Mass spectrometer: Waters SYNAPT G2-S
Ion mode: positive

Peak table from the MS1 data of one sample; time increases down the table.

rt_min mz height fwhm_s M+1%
8.94 147.074 1.5e2 19 -
8.96 200.144 4.7e2 9 -
8.96 163.106 2.7e2 15 -
8.96 149.091 2.5e2 25 -
8.96 213.142 1.6e2 13 -
8.98 255.118 3.0e2 14 -
8.98 251.124 2.9e2 26 -
8.98 247.890 2.0e2 14 -
8.98 281.100 1.8e2 11 -
8.98 165.987 1.7e2 16 -
8.98 135.110 1.5e2 20 -
8.98 313.906 1.5e2 9 -
9.00 149.017 3.8e2 12 -
9.00 91.014 3.8e2 26 -
9.00 235.127 2.9e2 9 -
9.00 197.122 1.6e2 10 -
9.05 143.953 2.7e2 24 -
9.05 230.888 2.3e2 8 -
9.05 156.885 2.3e2 25 -
9.07 312.327 4.4e2 39 -
9.07 181.928 3.4e2 11 -
9.07 277.141 3.1e2 7 -
9.07 131.079 2.1e2 20 -
9.07 174.122 1.9e2 8 -
9.07 125.957 1.8e2 20 -
9.07 262.856 1.8e2 8 -
9.08 105.947 3.3e2 58 -
9.08 181.103 2.8e2 55 -
9.08 123.074 2.5e2 10 -
9.08 170.091 2.2e2 21 -
9.08 118.080 2.1e2 24 -
9.10 117.063 2.3e2 19 -
9.10 111.962 2.2e2 15 -
9.10 317.050 2.2e2 12 -
9.10 158.090 1.8e2 32 -
9.11 487.202 2.8e2 4 -
9.11 249.145 2.8e2 16 -
9.13 89.933 4.7e2 4 -
9.13 124.082 3.3e2 10 -
9.13 219.135 2.8e2 7 -
